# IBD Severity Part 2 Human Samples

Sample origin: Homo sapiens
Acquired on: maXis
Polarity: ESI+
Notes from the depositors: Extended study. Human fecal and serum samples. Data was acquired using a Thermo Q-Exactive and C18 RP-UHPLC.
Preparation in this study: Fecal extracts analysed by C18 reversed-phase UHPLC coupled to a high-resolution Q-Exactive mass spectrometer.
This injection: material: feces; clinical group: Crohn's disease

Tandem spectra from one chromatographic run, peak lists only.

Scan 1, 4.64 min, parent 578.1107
133.0787=999 | 177.1025=535 | 89.0548=491 | 124.0741=444 |
102.0620=356 | 155.0910=245 | 146.0859=227 | 166.0807=145 |
80.0502=130 | 221.1264=123 | 87.0397=112 | 168.0977=95 |
144.0689=93 | 199.1134=87 | 188.0926=78 | 73.0251=71 |
131.0627=59 | 134.0817=59 | 117.0851=58 | 175.0861=55 |
210.1055=50 | 178.1048=41 | 265.1492=34 | 232.1176=33 |
254.1277=31 | 190.1094=31

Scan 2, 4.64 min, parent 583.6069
133.0788=999 | 177.1028=567 | 89.0551=538 | 124.0738=333 |
166.0816=299 | 144.0696=294 | 102.0621=261 | 146.0860=248 |
188.0928=203 | 221.1262=166 | 155.0902=132 | 80.0499=126 |
232.1159=120 | 210.1056=114 | 87.0397=100 | 199.1143=95 |
73.0243=89 | 134.0817=85 | 168.0991=81 | 254.1286=74 |
131.0633=72 | 265.1496=65 | 117.0849=59 | 569.2839=49 |
437.2113=49 | 190.1097=46 | 175.0854=44 | 178.1072=41

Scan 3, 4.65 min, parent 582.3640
133.0789=999 | 89.0548=634 | 177.1026=507 | 166.0824=306 |
144.0694=299 | 124.0746=290 | 102.0616=266 | 146.0861=252 |
188.0936=222 | 155.0909=189 | 221.1257=186 | 168.0974=110 |
210.1051=109 | 80.0502=108 | 87.0397=105 | 131.0642=101 |
178.1065=85 | 134.0823=79 | 117.0855=71 | 232.1166=69 |
199.1135=67 | 569.2900=58 | 73.0239=55 | 190.1115=54 |
254.1312=53 | 481.2361=51 | 73.0612=51 | 265.1535=51

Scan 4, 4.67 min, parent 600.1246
133.0816=999 | 177.1063=590 | 89.0567=514 | 124.0765=353 |
102.0643=305 | 146.0888=245 | 155.0940=226 | 221.1313=186 |
80.0517=137 | 166.0846=121 | 144.0728=121 | 87.0410=110 |
199.1190=104 | 168.1016=92 | 188.0972=66 | 175.0888=66 |
134.0854=66 | 73.0262=64 | 131.0654=56 | 111.0690=51 |
265.1552=49 | 210.1087=44 | 232.1230=44 | 117.0877=40 |
178.1094=40

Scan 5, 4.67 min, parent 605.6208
133.0815=999 | 89.0566=648 | 177.1065=530 | 124.0764=351 |
102.0643=309 | 144.0718=295 | 146.0889=256 | 166.0850=246 |
221.1316=185 | 155.0939=177 | 188.0965=148 | 210.1096=138 |
80.0519=110 | 232.1224=107 | 168.1008=101 | 87.0414=89 |
199.1187=81 | 131.0656=76 | 265.1554=66 | 175.0896=65 |
254.1342=64 | 73.0263=59 | 134.0839=58 | 117.0867=57 |
437.2245=56 | 393.1942=44 | 481.2471=40 | 569.2938=36

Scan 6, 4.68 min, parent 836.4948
177.1069=999 | 133.0822=919 | 89.0569=729 | 221.1323=505 |
188.0978=458 | 232.1214=324 | 834.4554=317 | 166.0838=314 |
144.0713=253 | 210.1095=249 | 834.7928=220 | 265.1571=214 |
254.1340=213 | 309.1807=211 | 276.1451=197 | 199.1189=189 |
298.1596=184 | 124.0764=183 | 117.0881=157 | 243.1424=148 |
353.2057=118 | 168.0993=103 | 87.0406=103 | 834.1074=102 |
263.1345=102 | 102.0622=88 | 155.0934=85 | 131.0662=82

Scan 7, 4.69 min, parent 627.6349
133.0919=999 | 177.1200=654 | 89.0635=549 | 124.0859=332 |
155.1053=300 | 188.1106=268 | 146.0997=246 | 166.0969=246 |
144.0829=237 | 221.1481=225 | 102.0718=192 | 210.1250=146 |
168.1147=111 | 80.0580=107 | 199.1331=106 | 232.1402=106 |
87.0481=95 | 254.1549=71 | 73.0320=71 | 190.1283=67 |
175.1019=62 | 265.1763=62 | 131.0763=60 | 219.1305=51 |
437.2550=50 | 624.0655=48 | 276.1662=46 | 134.0948=44

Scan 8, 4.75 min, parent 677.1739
133.0894=999 | 177.1166=538 | 89.0620=478 | 124.0837=355 |
146.0973=264 | 102.0704=219 | 155.1033=214 | 221.1439=151 |
87.0460=125 | 117.0939=105 | 80.0571=100 | 166.0950=94 |
168.1112=86 | 144.0802=86 | 199.1309=80 | 190.1257=59 |
134.0914=56 | 188.1080=53 | 175.1011=49 | 111.0752=42 |
131.0728=42 | 265.1723=37 | 178.1201=33 | 219.1267=33 |
73.0655=32

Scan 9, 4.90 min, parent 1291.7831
1289.6877=999 | 1290.0256=944 | 1289.3541=826 | 133.0778=534 |
177.1017=323 | 309.1794=228 | 1289.0142=228 | 397.2228=204 |
353.1998=185 | 485.2700=178 | 221.1265=177 | 265.1488=166 |
529.2897=151 | 530.2998=151 | 793.4344=146 | 243.1409=143 |
661.3766=136 | 89.0557=133 | 175.0874=126 | 573.3165=124 |
441.2414=117 | 881.4813=107 | 254.1346=102 | 1288.3795=100 |
223.1451=94 | 837.4611=91 | 219.1130=85 | 617.3616=78

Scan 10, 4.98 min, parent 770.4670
133.0847=999 | 177.1102=662 | 89.0589=465 | 221.1360=334 |
124.0792=275 | 188.1002=269 | 146.0917=204 | 102.0670=195 |
155.0974=194 | 166.0884=158 | 210.1157=133 | 199.1239=130 |
144.0760=127 | 265.1599=110 | 175.0947=102 | 131.0704=100 |
309.1871=99 | 190.1198=96 | 168.1041=95 | 80.0532=85 |
254.1430=82 | 178.1130=75 | 243.1497=75 | 113.0573=71 |
235.7916=68 | 117.0892=65 | 232.1280=65 | 134.0866=62

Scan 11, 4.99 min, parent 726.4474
133.0858=999 | 177.1116=674 | 89.0595=526 | 124.0808=303 |
146.0936=296 | 221.1386=261 | 102.0677=251 | 155.0994=238 |
166.0904=229 | 144.0768=216 | 168.1065=181 | 210.1160=181 |
188.1030=167 | 175.0937=129 | 199.1265=125 | 87.0452=110 |
190.1192=105 | 265.1642=105 | 232.1292=97 | 134.0882=97 |
117.0909=94 | 309.1908=81 | 80.0550=78 | 131.0695=75 |
178.1151=59 | 73.0291=53 | 254.1395=48 | 113.0601=47

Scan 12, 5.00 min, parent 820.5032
133.0858=999 | 177.1130=667 | 221.1349=413 | 89.0607=229 |
166.0884=228 | 243.1524=228 | 168.1072=225 | 124.0809=210 |
102.0668=180 | 146.0934=167 | 155.1001=163 | 117.0892=160 |
190.1202=158 | 131.0706=155 | 265.1644=154 | 161.1184=150 |
199.1267=133 | 232.1272=126 | 178.1143=122 | 159.1031=114 |
287.1419=103 | 134.0892=102 | 188.1044=100 | 309.1960=95 |
87.0433=89 | 219.1199=86 | 298.1644=85 | 210.1165=83

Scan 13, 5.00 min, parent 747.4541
133.0858=999 | 177.1123=761 | 89.0606=436 | 124.0810=367 |
146.0934=302 | 102.0679=300 | 166.0904=281 | 199.1249=247 |
155.0987=226 | 232.1287=222 | 144.0762=195 | 221.1379=193 |
188.1040=185 | 87.0438=149 | 254.1422=139 | 168.1073=135 |
210.1148=129 | 134.0896=118 | 243.1527=101 | 265.1650=99 |
117.0921=96 | 190.1184=91 | 276.1563=72 | 131.0713=71 |
175.0962=66 | 294.8285=63 | 298.1686=61 | 219.1225=59

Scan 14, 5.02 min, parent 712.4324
133.0859=999 | 177.1123=479 | 89.0597=440 | 124.0805=409 |
102.0675=353 | 221.1389=268 | 155.0987=221 | 144.0775=205 |
188.1031=203 | 146.0937=197 | 166.0905=177 | 87.0438=163 |
168.1081=161 | 199.1253=146 | 210.1171=129 | 232.1273=106 |
80.0542=104 | 265.1665=102 | 178.1164=82 | 212.1325=82 |
175.0956=81 | 254.1438=68 | 235.7918=65 | 190.1189=63 |
134.0901=61 | 117.0910=59 | 243.1493=56 | 327.2035=49

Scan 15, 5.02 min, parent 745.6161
133.0855=999 | 177.1107=523 | 89.0594=452 | 124.0804=397 |
166.0907=284 | 221.1368=252 | 168.1068=234 | 146.0944=224 |
102.0684=212 | 199.1255=188 | 210.1138=166 | 144.0768=157 |
254.1433=156 | 188.1042=140 | 155.0991=133 | 87.0443=120 |
190.1165=110 | 80.0544=108 | 232.1289=86 | 265.1596=82 |
309.1897=73 | 131.0678=68 | 134.0883=63 | 437.2369=61 |
219.1205=59 | 117.0907=53 | 115.0775=52 | 175.0915=51

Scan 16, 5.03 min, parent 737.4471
133.0859=999 | 177.1122=792 | 89.0594=376 | 124.0803=374 |
146.0941=311 | 221.1373=256 | 102.0677=243 | 166.0916=241 |
155.0973=211 | 199.1249=181 | 188.1035=172 | 168.1057=163 |
210.1165=152 | 87.0442=152 | 232.1288=139 | 254.1418=126 |
144.0775=123 | 276.1543=94 | 265.1662=93 | 235.7946=85 |
279.8195=76 | 178.1147=70 | 190.1206=70 | 111.0728=66 |
309.1926=62 | 309.1708=60 | 270.8999=59 | 298.1698=55

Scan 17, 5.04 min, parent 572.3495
133.0861=999 | 89.0593=671 | 177.1126=528 | 124.0803=470 |
102.0672=402 | 144.0761=348 | 146.0934=231 | 166.0901=206 |
188.1034=165 | 80.0544=157 | 221.1356=145 | 210.1158=124 |
87.0443=109 | 155.0988=104 | 73.0291=89 | 168.1078=81 |
131.0699=76 | 232.1290=75 | 569.3135=71 | 265.1613=59 |
481.2625=59 | 111.0731=58 | 199.1265=56 | 393.2066=55 |
134.0891=54 | 190.1218=50 | 525.2909=49 | 437.2343=49

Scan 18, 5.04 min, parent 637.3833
133.0859=999 | 177.1133=579 | 89.0599=559 | 124.0813=348 |
102.0675=317 | 166.0902=292 | 146.0928=210 | 144.0768=186 |
188.1026=183 | 210.1166=167 | 80.0544=163 | 232.1287=161 |
221.1386=146 | 155.0986=139 | 168.1072=123 | 265.1613=105 |
87.0443=92 | 117.0908=70 | 190.1197=67 | 113.0601=65 |
134.0890=63 | 199.1268=62 | 131.0693=59 | 73.0289=59 |
254.1418=57 | 175.0937=45 | 283.1769=43 | 279.8192=42

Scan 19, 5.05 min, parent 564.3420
133.0857=999 | 89.0594=588 | 177.1121=482 | 124.0802=474 |
102.0675=360 | 146.0934=309 | 144.0762=242 | 166.0898=241 |
80.0543=159 | 73.0287=145 | 188.1030=140 | 155.0986=140 |
221.1363=131 | 87.0436=124 | 210.1166=112 | 168.1076=94 |
134.0877=91 | 117.0912=90 | 175.0915=70 | 131.0703=65 |
137.0632=63 | 265.1625=58 | 232.1282=56 | 393.2081=56 |
190.1196=54 | 254.1451=51 | 199.1239=47 | 276.1549=44

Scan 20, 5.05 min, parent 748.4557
133.0858=999 | 177.1128=595 | 89.0590=567 | 166.0884=364 |
144.0781=356 | 124.0806=294 | 146.0931=290 | 188.1030=248 |
102.0664=221 | 221.1343=207 | 87.0425=156 | 210.1159=128 |
232.1278=114 | 265.1582=114 | 199.1265=113 | 178.1129=105 |
80.0529=104 | 155.1020=97 | 175.0995=87 | 236.1266=85 |
254.1374=84 | 129.0521=81 | 190.1213=80 | 117.0904=78 |
223.1247=76 | 309.1912=75 | 201.1103=68 | 235.7990=67

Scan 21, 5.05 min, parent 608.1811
133.0858=999 | 89.0597=702 | 177.1119=680 | 124.0803=553 |
102.0676=518 | 144.0764=341 | 166.0894=284 | 146.0939=263 |
221.1376=212 | 155.0983=193 | 80.0544=191 | 188.1031=179 |
232.1301=144 | 210.1172=134 | 168.1063=129 | 254.1422=126 |
73.0280=112 | 87.0448=108 | 199.1242=98 | 606.1678=97 |
265.1599=93 | 175.0962=86 | 134.0899=80 | 393.2090=78 |
437.2374=71 | 131.0689=70 | 117.0904=64 | 190.1201=59

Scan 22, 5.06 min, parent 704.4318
133.0863=999 | 177.1127=583 | 89.0596=484 | 124.0807=270 |
221.1381=254 | 166.0912=252 | 102.0668=247 | 146.0937=228 |
155.0981=211 | 188.1029=196 | 144.0759=144 | 199.1249=128 |
644.0110=126 | 87.0440=112 | 178.1160=110 | 210.1168=110 |
168.1082=104 | 265.1652=95 | 175.0964=81 | 232.1300=74 |
157.0831=67 | 254.1399=65 | 73.0277=64 | 131.0694=54 |
199.0952=53 | 80.0545=50 | 134.0901=49 | 613.3414=49

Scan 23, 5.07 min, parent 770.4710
133.0850=999 | 177.1120=659 | 188.1027=423 | 221.1388=399 |
89.0591=297 | 144.0764=286 | 146.0938=246 | 166.0891=236 |
210.1163=233 | 175.0972=167 | 199.1259=166 | 254.1436=148 |
243.1518=142 | 134.0889=125 | 155.0986=125 | 124.0811=114 |
212.1328=109 | 219.1181=100 | 131.0673=94 | 168.1084=93 |
102.0668=91 | 397.2430=90 | 117.0902=86 | 235.7909=80 |
683.3932=79 | 265.1570=73 | 279.8202=71 | 190.1176=69

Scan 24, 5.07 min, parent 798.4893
133.0858=999 | 177.1123=627 | 155.1004=427 | 146.0936=358 |
124.0804=337 | 89.0594=299 | 221.1401=257 | 232.1298=229 |
168.1041=210 | 175.0949=209 | 87.0447=189 | 199.1277=183 |
210.1158=161 | 134.0891=150 | 102.0681=146 | 265.1622=129 |
144.0767=107 | 166.0902=102 | 190.1179=101 | 131.0720=83 |
236.1293=80 | 188.0997=77 | 213.1339=76 | 189.1068=73 |
234.1481=73 | 243.1552=69 | 353.2217=69 | 159.1011=68

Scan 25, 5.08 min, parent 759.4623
133.0855=999 | 177.1112=431 | 89.0592=401 | 146.0932=357 |
124.0798=308 | 221.1394=287 | 102.0671=226 | 188.1019=222 |
199.1246=222 | 166.0898=191 | 168.1052=144 | 155.0998=137 |
265.1658=132 | 87.0441=120 | 232.1283=113 | 144.0751=102 |
276.1572=101 | 212.1336=96 | 243.1516=91 | 117.0895=86 |
175.0948=85 | 210.1167=80 | 254.1416=80 | 201.1130=74 |
193.1101=71 | 309.1865=70 | 131.0692=54 | 287.1679=54

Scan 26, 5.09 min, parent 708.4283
133.0858=999 | 177.1122=672 | 89.0599=529 | 124.0807=440 |
188.1030=335 | 146.0931=300 | 102.0671=290 | 144.0772=276 |
155.0988=275 | 166.0892=270 | 221.1390=245 | 210.1161=161 |
168.1069=149 | 232.1286=133 | 117.0911=119 | 190.1195=113 |
265.1639=110 | 199.1247=98 | 235.7944=98 | 80.0549=87 |
254.1425=79 | 87.0432=76 | 175.0932=71 | 193.1096=65 |
131.0700=58 | 207.7856=58 | 243.1519=56 | 279.8207=53

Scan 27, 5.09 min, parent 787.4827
133.0860=999 | 177.1129=653 | 221.1384=472 | 146.0934=383 |
124.0806=295 | 102.0664=289 | 155.0999=229 | 89.0588=227 |
199.1255=218 | 254.1430=200 | 210.1153=183 | 168.1058=154 |
166.0896=152 | 243.1516=151 | 188.1047=138 | 232.1284=133 |
117.0906=115 | 80.0544=109 | 131.0725=109 | 265.1682=102 |
190.1186=94 | 87.0440=93 | 201.1110=79 | 309.1917=77 |
279.8185=68 | 134.0902=67 | 73.0650=66 | 144.0762=64

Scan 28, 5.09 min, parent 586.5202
133.0862=999 | 177.1123=462 | 89.0599=455 | 124.0803=418 |
102.0675=337 | 166.0890=249 | 144.0769=189 | 188.1024=186 |
146.0940=178 | 80.0539=172 | 221.1375=168 | 155.0993=158 |
210.1167=122 | 87.0438=111 | 73.0290=111 | 168.1069=110 |
254.1413=92 | 437.2345=73 | 265.1612=68 | 190.1199=68 |
131.0693=63 | 232.1285=62 | 175.0935=61 | 134.0891=60 |
178.1181=60 | 279.8202=56 | 525.2931=49 | 569.3146=45

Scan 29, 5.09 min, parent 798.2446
133.0861=999 | 177.1124=485 | 146.0935=320 | 89.0604=307 |
221.1386=304 | 124.0806=291 | 166.0890=179 | 243.1525=175 |
199.1242=153 | 117.0913=146 | 219.1202=133 | 190.1166=128 |
210.1163=123 | 168.1035=120 | 155.0997=119 | 188.1045=116 |
144.0771=114 | 212.1313=102 | 87.0438=99 | 254.1422=88 |
73.0667=73 | 161.1157=72 | 113.0609=70 | 265.1585=69 |
287.1704=67 | 353.2107=66 | 201.1097=64 | 232.1275=61

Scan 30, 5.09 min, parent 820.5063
133.0855=999 | 177.1120=850 | 221.1374=303 | 89.0595=251 |
117.0909=247 | 212.1326=195 | 102.0665=178 | 124.0817=175 |
210.1142=150 | 199.1269=147 | 166.0897=146 | 155.0985=140 |
144.0767=129 | 80.0534=125 | 188.1033=124 | 134.0878=122 |
326.1797=120 | 243.1497=116 | 265.1657=112 | 190.1211=107 |
146.0947=100 | 113.0579=89 | 254.1403=87 | 287.1492=85 |
87.0433=83 | 323.8407=83 | 131.0710=79 | 204.7672=76

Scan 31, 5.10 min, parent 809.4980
133.0853=999 | 177.1122=698 | 221.1378=465 | 89.0583=350 |
265.1636=253 | 146.0923=242 | 155.0991=226 | 124.0782=218 |
166.0889=192 | 188.1023=163 | 144.0762=160 | 254.1434=146 |
134.0910=140 | 210.1148=137 | 199.1263=120 | 131.0696=117 |
232.1298=116 | 117.0898=105 | 353.2149=80 | 513.3077=77 |
168.1041=75 | 243.1515=69 | 175.0939=65 | 289.1635=63 |
503.3097=61 | 279.8294=60 | 87.0459=58 | 263.1489=55

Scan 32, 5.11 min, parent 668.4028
133.0858=999 | 89.0598=654 | 177.1124=599 | 124.0808=569 |
102.0675=421 | 146.0936=408 | 166.0897=286 | 221.1383=258 |
144.0768=195 | 188.1025=195 | 168.1069=190 | 155.0983=190 |
80.0540=163 | 87.0443=134 | 210.1158=126 | 199.1246=107 |
117.0906=106 | 175.0960=100 | 73.0282=86 | 134.0884=84 |
190.1219=77 | 232.1299=74 | 254.1415=69 | 265.1638=69 |
131.0705=68 | 178.1170=47 | 73.0645=46 | 657.3704=46

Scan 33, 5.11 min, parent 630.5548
133.0858=999 | 177.1115=461 | 89.0596=424 | 124.0809=373 |
102.0678=356 | 146.0936=299 | 155.0993=231 | 166.0906=205 |
221.1388=165 | 144.0778=163 | 199.1250=153 | 188.1024=137 |
73.0281=136 | 87.0444=123 | 168.1059=109 | 232.1284=102 |
80.0538=99 | 134.0886=94 | 210.1148=83 | 117.0914=79 |
131.0702=77 | 254.1433=65 | 265.1638=58 | 309.1871=50 |
525.2821=48 | 175.0919=47 | 178.1145=43 | 219.1143=42

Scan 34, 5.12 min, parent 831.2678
133.0859=999 | 177.1127=967 | 89.0593=496 | 221.1369=492 |
146.0938=335 | 199.1251=310 | 265.1638=274 | 243.1504=243 |
124.0811=232 | 168.1091=200 | 155.0977=182 | 175.0961=169 |
166.0886=166 | 232.1284=142 | 219.1241=138 | 102.0699=137 |
190.1208=131 | 117.0908=122 | 143.0703=114 | 210.1186=110 |
144.0767=103 | 235.7919=103 | 276.1562=96 | 87.0450=89 |
353.2141=82 | 397.2445=82 | 193.1132=73 | 169.1122=72

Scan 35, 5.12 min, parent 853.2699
133.0851=999 | 177.1125=486 | 89.0596=406 | 221.1396=354 |
199.1250=249 | 146.0920=182 | 124.0811=175 | 166.0886=159 |
117.0914=144 | 161.1201=144 | 188.1043=144 | 265.1611=144 |
155.0986=140 | 144.0779=122 | 287.1702=111 | 168.1082=107 |
175.0968=106 | 87.0443=104 | 102.0683=92 | 190.1220=85 |
131.0707=85 | 243.1548=85 | 212.1325=82 | 259.9015=79 |
232.1311=75 | 115.0738=74 | 353.2086=69 | 295.1628=64

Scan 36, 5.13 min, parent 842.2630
133.0862=999 | 177.1124=501 | 89.0593=417 | 199.1260=286 |
221.1372=243 | 102.0673=208 | 87.0448=205 | 124.0795=198 |
166.0888=187 | 146.0946=169 | 144.0773=168 | 168.1063=145 |
243.1554=142 | 265.1613=138 | 117.0917=136 | 188.1047=112 |
157.0851=108 | 131.0687=98 | 134.0876=97 | 254.1387=92 |
210.1155=84 | 73.0651=82 | 159.1011=81 | 113.0594=76 |
277.8093=76 | 190.1192=71 | 301.8454=68 | 287.1776=66

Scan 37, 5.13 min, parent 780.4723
133.0856=999 | 177.1109=460 | 89.0599=419 | 124.0808=290 |
102.0676=269 | 166.0897=244 | 188.1030=220 | 221.1364=215 |
146.0948=209 | 155.0983=199 | 199.1264=192 | 144.0776=173 |
87.0439=166 | 168.1073=163 | 210.1158=163 | 232.1287=150 |
117.0903=133 | 157.0832=113 | 265.1609=107 | 254.1429=99 |
190.1218=89 | 309.1922=89 | 219.1096=88 | 179.0964=86 |
131.0690=86 | 175.1005=72 | 243.1501=72 | 212.1208=70

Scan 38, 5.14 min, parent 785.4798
133.0858=999 | 177.1127=532 | 221.1378=454 | 89.0588=404 |
124.0816=292 | 166.0882=268 | 102.0676=235 | 210.1161=235 |
199.1251=217 | 87.0438=173 | 146.0929=149 | 117.0925=133 |
144.0786=124 | 243.1508=122 | 168.1049=119 | 219.1145=118 |
155.1003=116 | 188.1017=102 | 190.1174=102 | 113.0567=94 |
214.1090=89 | 254.1411=85 | 276.1478=80 | 222.1402=76 |
232.1328=71 | 237.1349=68 | 80.0536=62 | 157.0839=57

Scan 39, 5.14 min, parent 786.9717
133.0859=999 | 177.1119=705 | 89.0590=560 | 124.0804=403 |
166.0911=246 | 221.1373=227 | 232.1257=202 | 155.1005=178 |
168.1046=156 | 212.1340=156 | 188.1057=130 | 199.1228=119 |
254.1443=113 | 102.0705=110 | 146.0937=107 | 367.8750=101 |
117.0899=93 | 243.1501=91 | 175.0952=89 | 309.1651=89 |
236.1247=84 | 134.0879=81 | 199.0928=75 | 252.1500=75 |
265.1640=74 | 317.9731=74 | 169.1132=72 | 144.0767=71

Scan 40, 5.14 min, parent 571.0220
133.0860=999 | 89.0594=668 | 102.0674=544 | 177.1120=525 |
124.0800=412 | 146.0926=391 | 144.0762=299 | 166.0887=284 |
80.0538=225 | 73.0291=181 | 168.1071=160 | 188.1028=141 |
232.1294=139 | 134.0893=121 | 87.0448=115 | 155.0984=111 |
210.1164=108 | 175.0957=105 | 221.1391=100 | 178.1165=91 |
137.0617=85 | 131.0705=83 | 117.0917=82 | 265.1660=82 |
254.1443=80 | 569.3115=76 | 115.0757=75 | 481.2740=74

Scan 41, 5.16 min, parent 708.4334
133.0855=999 | 177.1125=879 | 124.0803=533 | 89.0601=496 |
102.0678=373 | 166.0896=352 | 221.1381=337 | 146.0936=240 |
155.0986=198 | 188.1044=191 | 199.1250=167 | 144.0793=147 |
168.1058=138 | 210.1143=138 | 254.1429=129 | 276.1562=129 |
232.1310=123 | 175.0925=121 | 134.0876=120 | 190.1217=120 |
265.1489=113 | 309.1949=112 | 87.0431=101 | 117.0883=100 |
73.0281=97 | 131.0710=92 | 235.7903=85 | 281.9034=74

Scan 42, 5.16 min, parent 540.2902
162.1123=999 | 133.0849=740 | 124.0813=505 | 177.1129=439 |
89.0593=399 | 102.0670=350 | 146.0937=330 | 166.0902=253 |
80.0542=199 | 144.0775=191 | 221.1357=188 | 163.1153=174 |
481.2051=168 | 73.0295=145 | 175.0928=90 | 168.1060=90 |
419.2260=90 | 437.2424=89 | 137.0637=88 | 188.1020=79 |
199.0928=76 | 87.0426=75 | 210.1185=66 | 262.1307=66 |
309.1862=65 | 149.0830=64 | 265.1631=61 | 254.1451=60

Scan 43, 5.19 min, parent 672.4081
133.0856=999 | 89.0598=624 | 177.1117=572 | 124.0797=465 |
146.0938=414 | 102.0678=366 | 221.1375=217 | 87.0445=211 |
166.0914=198 | 188.1034=198 | 210.1170=196 | 144.0767=185 |
232.1287=135 | 190.1208=124 | 73.0282=116 | 168.1051=113 |
155.0986=112 | 199.1269=107 | 134.0896=104 | 254.1404=100 |
113.0613=87 | 80.0547=83 | 178.1144=82 | 201.1105=81 |
309.1931=81 | 117.0892=78 | 243.1522=77 | 131.0698=76

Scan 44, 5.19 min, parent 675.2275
133.0859=999 | 89.0601=607 | 102.0674=459 | 124.0801=411 |
144.0765=394 | 177.1107=386 | 73.0284=250 | 80.0538=243 |
166.0893=230 | 87.0440=224 | 210.1158=122 | 146.0954=117 |
233.0760=96 | 168.1059=92 | 221.1384=81 | 569.3161=76 |
113.0584=76 | 190.1195=72 | 188.1024=72 | 201.1110=67 |
115.0764=66 | 507.2768=65 | 331.1706=65 | 90.0625=64 |
178.1147=64 | 122.0652=61 | 265.1631=59 | 117.0901=57

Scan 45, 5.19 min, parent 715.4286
133.0859=999 | 89.0602=670 | 177.1111=584 | 124.0797=444 |
221.1408=349 | 146.0940=326 | 102.0674=306 | 166.0893=241 |
144.0777=167 | 188.1017=158 | 168.1050=152 | 117.0900=146 |
210.1143=146 | 221.1192=136 | 254.1450=129 | 87.0431=123 |
131.0707=120 | 155.0963=119 | 232.1275=112 | 80.0543=107 |
265.1437=102 | 199.1252=95 | 73.0286=94 | 287.1443=93 |
243.1538=64 | 393.2105=64 | 309.1888=58 | 73.0667=52

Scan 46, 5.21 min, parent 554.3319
133.0856=999 | 89.0592=861 | 124.0813=558 | 102.0678=473 |
177.1131=424 | 144.0767=263 | 146.0943=235 | 80.0553=226 |
188.1006=225 | 166.0898=170 | 210.1163=145 | 155.0995=140 |
168.1069=103 | 178.1159=101 | 87.0437=99 | 551.3002=96 |
190.1188=92 | 199.1252=89 | 146.0691=83 | 115.0762=81 |
254.1409=77 | 538.3006=72 | 159.0997=70 | 175.0963=65 |
73.0641=63 | 134.0916=62 | 221.1168=62 | 232.1293=62

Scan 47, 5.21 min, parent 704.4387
133.0853=999 | 89.0593=507 | 177.1114=435 | 221.1384=322 |
102.0675=285 | 124.0807=284 | 146.0941=239 | 644.0106=223 |
232.1302=186 | 188.1027=185 | 155.0981=177 | 210.1171=170 |
166.0914=164 | 199.1231=147 | 113.0587=139 | 144.0766=136 |
254.1423=135 | 87.0451=117 | 80.0532=112 | 134.0886=110 |
168.1096=104 | 117.0909=82 | 73.0649=75 | 175.0970=74 |
131.0709=70 | 178.1167=68 | 437.2433=68 | 190.1224=67

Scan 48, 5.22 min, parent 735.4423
133.0856=999 | 177.1120=644 | 102.0681=402 | 89.0594=355 |
146.0946=316 | 221.1391=277 | 166.0905=230 | 144.0770=208 |
199.1264=193 | 168.1080=189 | 155.0987=187 | 87.0431=164 |
254.1422=164 | 265.1616=158 | 188.1039=142 | 309.1917=139 |
134.0906=137 | 124.0821=120 | 210.1172=118 | 117.0899=84 |
212.1315=80 | 178.1152=75 | 131.0662=70 | 235.7976=68 |
193.1103=62 | 569.3191=62 | 353.1914=55 | 115.0761=53

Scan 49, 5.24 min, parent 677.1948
133.0856=999 | 177.1114=601 | 89.0595=441 | 146.0932=341 |
124.0802=333 | 102.0675=214 | 155.0987=184 | 188.1015=183 |
144.0771=177 | 166.0898=175 | 232.1308=150 | 221.1388=141 |
199.1258=137 | 168.1056=119 | 210.1166=116 | 87.0445=115 |
117.0911=97 | 190.1210=92 | 254.1409=85 | 73.0288=76 |
178.1162=65 | 175.0984=61 | 276.1511=60 | 134.0925=59 |
349.1818=58 | 80.0547=52 | 265.1654=52 | 113.0608=52

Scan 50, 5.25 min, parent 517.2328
142.9384=999 | 133.0850=135 | 89.0602=131 | 102.0680=91 |
160.9482=89 | 144.0730=82 | 481.2597=68 | 251.0783=59 |
233.0713=57 | 139.0512=56 | 420.2501=55 | 166.0900=55 |
221.1358=54 | 111.0755=50 | 321.1255=43 | 395.2552=43 |
145.1044=39 | 419.2315=39 | 468.9994=38 | 331.1618=36 |
436.4928=36 | 101.0730=35

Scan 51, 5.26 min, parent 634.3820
133.0863=999 | 177.1121=570 | 89.0596=471 | 146.0933=455 |
124.0803=329 | 166.0904=321 | 188.1031=247 | 102.0675=244 |
221.1387=196 | 144.0775=190 | 199.1269=169 | 80.0538=162 |
155.0979=158 | 210.1159=153 | 168.1089=123 | 254.1429=112 |
117.0908=93 | 178.1159=91 | 73.0278=82 | 134.0892=79 |
331.1740=77 | 243.1499=75 | 265.1563=72 | 212.1321=70 |
190.1190=69 | 111.0746=59 | 87.0445=58 | 309.1905=52
